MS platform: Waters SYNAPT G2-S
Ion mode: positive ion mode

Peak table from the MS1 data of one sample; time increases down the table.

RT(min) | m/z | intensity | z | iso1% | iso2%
6.87 | 353.194 | 2.8e3 | - | - | -
6.87 | 301.180 | 2.6e3 | - | - | -
6.87 | 495.221 | 2.3e3 | - | - | -
6.87 | 217.122 | 2.0e3 | - | - | -
6.87 | 419.239 | 1.9e3 | - | - | -
6.87 | 193.122 | 1.9e3 | - | - | -
6.87 | 245.154 | 1.6e3 | - | - | -
6.87 | 545.340 | 1.3e3 | - | - | -
6.87 | 303.156 | 1.0e3 | - | - | -
6.87 | 361.236 | 8.4e2 | - | - | -
6.93 | 413.266 | 2.8e3 | 1 | 39 | -
6.93 | 521.270 | 2.6e3 | - | - | -
6.93 | 427.233 | 2.3e3 | - | - | -
6.93 | 179.143 | 2.2e3 | - | - | -
6.93 | 175.148 | 2.1e3 | - | - | -
6.93 | 541.297 | 2.1e3 | - | - | -
6.93 | 347.184 | 2.0e3 | - | - | -
6.93 | 169.103 | 1.9e3 | - | - | -
6.93 | 439.228 | 1.7e3 | - | - | -
6.93 | 289.179 | 1.5e3 | - | - | -
6.93 | 375.214 | 1.3e3 | - | - | -
6.93 | 507.217 | 1.2e3 | - | - | -
6.93 | 547.358 | 9.8e2 | - | - | -
6.93 | 533.233 | 9.4e2 | - | - | -
6.93 | 363.215 | 8.8e2 | - | - | -
6.93 | 287.163 | 7.8e2 | - | - | -
7.01 | 365.194 | 2.8e3 | - | - | -
7.01 | 379.210 | 2.4e3 | - | - | -
7.01 | 391.210 | 2.4e3 | - | - | -
7.01 | 309.204 | 2.2e3 | - | - | -
7.01 | 217.159 | 1.9e3 | - | - | -
7.01 | 373.199 | 1.5e3 | - | - | -
7.01 | 319.226 | 1.5e3 | - | - | -
7.01 | 137.133 | 1.4e3 | - | - | -
7.01 | 509.235 | 1.3e3 | - | - | -
7.01 | 307.153 | 1.2e3 | - | - | -
7.01 | 538.298 | 1.2e3 | - | - | -
7.01 | 435.236 | 1.2e3 | - | - | -
7.01 | 335.220 | 1.2e3 | - | - | -
7.01 | 331.190 | 8.4e2 | - | - | -
